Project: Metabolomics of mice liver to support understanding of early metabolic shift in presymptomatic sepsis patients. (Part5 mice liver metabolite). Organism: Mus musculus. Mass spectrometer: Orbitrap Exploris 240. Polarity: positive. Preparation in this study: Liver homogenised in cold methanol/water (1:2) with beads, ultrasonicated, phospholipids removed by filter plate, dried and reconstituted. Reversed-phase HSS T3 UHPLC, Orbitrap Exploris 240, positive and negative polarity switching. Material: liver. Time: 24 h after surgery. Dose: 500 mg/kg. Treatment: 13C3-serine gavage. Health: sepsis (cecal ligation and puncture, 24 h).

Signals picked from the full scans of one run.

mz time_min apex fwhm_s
384.193 6.93 2.2e5 4
624.349 6.93 1.9e5 3
399.260 6.94 9.6e5 4
364.222 6.94 6.7e5 5
564.300 6.94 5.5e5 3
689.712 6.94 4.7e5 3
575.337 6.94 4.3e5 3
359.135 6.94 4.2e5 3
863.766 6.94 4.2e5 3
665.378 6.94 3.6e5 6
656.015 6.94 3.1e5 3
666.053 6.94 2.6e5 3
747.408 6.94 2.3e5 3
628.368 6.94 2.3e5 3
717.151 6.94 2.1e5 3
548.285 6.94 1.7e5 3
451.255 6.94 1.6e5 3
733.419 6.95 1.2e6 3
808.964 6.95 1.2e6 3
276.181 6.95 9.9e5 3
360.213 6.95 7.6e5 3
540.213 6.95 7.3e5 3
733.753 6.95 7.0e5 3
594.016 6.95 6.4e5 3
343.165 6.95 6.4e5 6
379.249 6.95 5.8e5 2
526.300 6.95 5.6e5 3
294.179 6.95 4.8e5 3
586.321 6.95 4.7e5 4
435.260 6.95 4.4e5 3
227.175 6.95 4.1e5 3
332.218 6.95 3.3e5 5
661.879 6.95 3.0e5 4
421.243 6.95 3.0e5 3
408.250 6.95 2.8e5 6
878.478 6.95 2.5e5 5
663.360 6.95 1.6e5 3
87.044 6.95 1.6e5 8
819.958 6.95 1.3e5 4
768.702 6.96 1.3e6 3
615.364 6.96 6.6e5 3
798.414 6.96 4.1e5 3
786.961 6.96 3.8e5 3
115.075 6.96 2.7e5 11
498.804 6.96 2.0e5 3
180.102 6.97 1.1e6 3
933.346 6.97 7.4e5 3
933.405 6.97 5.3e5 3
615.564 6.97 5.2e5 3
771.155 6.97 4.5e5 3
933.229 6.97 4.0e5 3
934.755 6.97 2.5e5 3
786.462 6.97 2.4e5 3
317.125 6.97 2.0e5 5
374.229 6.97 1.9e5 5
346.234 6.98 9.6e5 3
350.208 6.98 8.3e5 3
401.262 6.98 6.1e5 3
497.790 6.98 5.9e5 3
933.288 6.98 5.9e5 5
435.240 6.98 5.8e5 3
514.324 6.98 5.8e5 3
639.848 6.98 5.7e5 3
415.292 6.98 5.5e5 5
933.462 6.98 5.4e5 4
440.266 6.98 5.3e5 3
933.640 6.98 3.1e5 3
771.405 6.98 3.0e5 3
842.440 6.98 2.9e5 3
366.202 6.98 1.7e5 5
437.274 6.98 1.6e5 5
281.196 6.98 1.5e5 4
709.088 6.99 1.2e6 3
537.838 6.99 1.2e6 3
320.207 6.99 1.1e6 3
618.888 6.99 9.2e5 3
901.656 6.99 8.3e5 3
765.093 6.99 8.3e5 3
311.142 6.99 8.2e5 3
767.627 6.99 6.0e5 3
807.149 6.99 5.5e5 3
764.940 6.99 5.5e5 3
197.117 6.99 5.3e5 3
765.170 6.99 5.1e5 3
724.424 6.99 4.3e5 3
767.319 6.99 4.0e5 3
724.673 6.99 3.7e5 3
769.085 6.99 2.9e5 4
666.042 6.99 2.8e5 3
215.128 6.99 2.4e5 3
760.017 6.99 2.2e5 3
907.103 6.99 1.8e5 4
709.372 6.99 1.5e5 5
763.710 7.00 1.4e6 3
902.201 7.00 1.4e6 3
901.746 7.00 1.4e6 3
709.017 7.00 1.4e6 3
763.788 7.00 1.2e6 3
708.802 7.00 1.2e6 3
826.603 7.00 1.2e6 3
